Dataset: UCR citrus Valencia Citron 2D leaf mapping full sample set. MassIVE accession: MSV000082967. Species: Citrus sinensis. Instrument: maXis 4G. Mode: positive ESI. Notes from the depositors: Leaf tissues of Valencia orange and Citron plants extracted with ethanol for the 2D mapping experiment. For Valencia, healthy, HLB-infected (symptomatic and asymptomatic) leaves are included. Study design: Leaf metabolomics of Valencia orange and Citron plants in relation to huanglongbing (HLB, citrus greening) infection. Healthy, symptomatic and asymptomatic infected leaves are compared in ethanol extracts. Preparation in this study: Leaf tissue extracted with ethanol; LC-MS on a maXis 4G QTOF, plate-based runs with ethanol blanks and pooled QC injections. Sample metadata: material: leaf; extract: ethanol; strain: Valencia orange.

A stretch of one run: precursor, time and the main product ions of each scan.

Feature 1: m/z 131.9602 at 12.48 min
# ProductMz	I(rel)
97.006	6.5
103.946	3.5
111.026	8.0
116.969	5.5
121.965	100.0
123.966	5.7
131.958	8.3

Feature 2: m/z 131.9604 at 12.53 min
# ProductMz	I(rel)
86.095	8.9
88.002	8.5
92.949	9.4
98.006	11.4
109.017	11.8
115.965	8.9
121.964	100.0
123.968	11.0
131.958	5.3

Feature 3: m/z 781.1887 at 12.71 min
# ProductMz	I(rel)
167.057	9.7
202.997	9.7
299.052	15.1
302.066	12.9
337.107	11.6
355.067	11.0
371.097	11.6
620.102	9.7
779.520	9.7
781.188	100.0

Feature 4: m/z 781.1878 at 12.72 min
# ProductMz	I(rel)
207.034	3.5
225.043	4.3
268.005	3.8
300.065	4.0
355.067	4.4
357.070	4.5
371.100	4.7
372.102	5.3
374.093	5.3
781.185	100.0

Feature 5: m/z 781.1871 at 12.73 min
# ProductMz	I(rel)
225.043	3.6
281.048	2.3
357.061	2.6
359.036	2.6
361.024	2.5
371.092	2.6
372.095	3.0
373.096	2.7
693.995	4.7
781.186	100.0

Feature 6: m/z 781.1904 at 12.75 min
# ProductMz	I(rel)
117.095	7.5
151.039	8.2
188.010	8.2
191.022	8.0
285.015	6.6
299.052	9.6
373.102	12.4
445.118	8.9
685.795	8.2
781.185	100.0

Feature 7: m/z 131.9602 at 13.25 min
# ProductMz	I(rel)
86.048	8.9
86.095	8.3
100.014	6.7
112.020	11.7
121.942	8.6
121.965	100.0
123.954	4.4
131.962	7.3

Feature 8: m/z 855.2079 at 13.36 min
# ProductMz	I(rel)
225.043	9.2
285.009	10.5
286.012	9.5
355.075	14.4
356.067	9.1
359.024	10.0
371.103	15.3
372.099	14.4
373.098	16.1
855.208	100.0

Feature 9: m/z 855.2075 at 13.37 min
# ProductMz	I(rel)
223.061	11.6
299.066	22.1
355.066	19.9
356.074	11.1
357.062	28.8
371.103	32.0
372.100	24.8
373.094	18.9
445.121	15.2
855.213	100.0

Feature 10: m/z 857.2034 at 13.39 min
# ProductMz	I(rel)
92.048	8.7
195.094	15.5
349.791	8.7
359.021	9.1
361.020	14.0
369.186	11.0
373.088	12.9
633.400	12.5
855.210	100.0
857.209	56.4

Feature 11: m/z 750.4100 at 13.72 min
# ProductMz	I(rel)
237.102	6.4
441.298	8.1
487.187	8.4
693.347	12.4
694.347	6.2
695.373	8.1
709.382	100.0
710.388	35.1
711.385	68.0
712.374	17.9

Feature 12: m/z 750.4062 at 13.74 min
# ProductMz	I(rel)
267.151	6.2
387.209	6.7
521.215	8.3
693.357	8.2
695.339	12.0
709.380	100.0
710.384	64.9
711.379	48.1
712.371	7.8
712.404	8.7

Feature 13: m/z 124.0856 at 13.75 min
# ProductMz	I(rel)
83.038	1.0
83.057	2.5
84.046	0.9
124.086	100.0

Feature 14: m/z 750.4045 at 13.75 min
# ProductMz	I(rel)
472.149	7.0
677.325	6.8
693.344	9.9
694.346	12.6
709.316	12.8
709.382	100.0
709.445	13.0
710.368	22.0
711.375	52.2
712.384	20.4

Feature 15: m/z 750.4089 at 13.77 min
# ProductMz	I(rel)
299.027	11.4
490.179	11.6
505.197	13.0
693.343	13.6
694.377	11.4
695.341	18.2
709.385	100.0
710.378	65.5
711.383	52.5
713.377	12.0

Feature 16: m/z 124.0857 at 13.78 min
# ProductMz	I(rel)
83.059	2.8
124.086	100.0

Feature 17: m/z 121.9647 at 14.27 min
# ProductMz	I(rel)
121.075	2.0
121.965	100.0
122.067	2.1
122.094	2.9
122.163	1.6

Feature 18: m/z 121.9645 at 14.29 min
# ProductMz	I(rel)
105.955	1.3
121.964	100.0

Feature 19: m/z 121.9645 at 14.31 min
# ProductMz	I(rel)
121.965	100.0
122.062	5.0

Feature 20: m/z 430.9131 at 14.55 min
# ProductMz	I(rel)
90.971	13.9
91.979	7.8
158.962	32.0
170.029	8.2
177.079	5.7
190.019	8.2
226.953	100.0
268.967	8.9
291.905	7.8
337.193	7.8

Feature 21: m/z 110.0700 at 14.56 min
# ProductMz	I(rel)
97.009	6.9
100.943	5.0
110.070	100.0

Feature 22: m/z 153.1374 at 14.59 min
# ProductMz	I(rel)
111.051	6.7
153.137	100.0

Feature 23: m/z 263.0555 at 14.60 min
# ProductMz	I(rel)
121.969	20.1
144.982	60.4
146.979	11.7
162.989	13.1
181.003	76.5
182.997	16.5
190.998	23.2
204.018	100.0
206.025	10.6
263.057	17.0

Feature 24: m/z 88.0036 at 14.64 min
# ProductMz	I(rel)
77.501	49.2
83.999	79.1
86.398	16.4
88.003	100.0

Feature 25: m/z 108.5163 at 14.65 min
# ProductMz	I(rel)
85.056	15.8
87.004	45.2
89.005	12.4
96.008	18.6
98.012	100.0
98.943	10.7
106.013	14.1
107.016	48.6

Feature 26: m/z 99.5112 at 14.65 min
# ProductMz	I(rel)
74.938	2.9
78.998	6.7
84.998	2.3
87.003	2.6
88.003	56.5
88.023	2.1
89.000	25.3
89.996	2.0
97.008	100.0
98.006	25.1

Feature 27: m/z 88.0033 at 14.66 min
# ProductMz	I(rel)
74.995	57.6
85.008	45.8
88.001	100.0

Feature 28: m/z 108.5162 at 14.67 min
# ProductMz	I(rel)
77.998	19.4
85.006	7.5
86.006	9.0
87.002	100.0
96.009	38.3
97.007	10.1
98.012	78.0
98.941	17.4
100.013	9.6
106.011	9.6

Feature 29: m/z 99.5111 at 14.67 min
# ProductMz	I(rel)
78.995	8.6
88.003	65.1
89.003	18.1
90.957	6.7
92.942	3.5
93.006	7.5
94.000	5.2
97.007	100.0
98.005	30.6

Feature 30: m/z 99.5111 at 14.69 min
# ProductMz	I(rel)
77.995	3.6
78.995	9.5
87.004	75.9
88.004	52.2
89.000	12.2
90.950	5.7
93.998	5.1
96.008	42.4
97.008	100.0
98.005	22.0
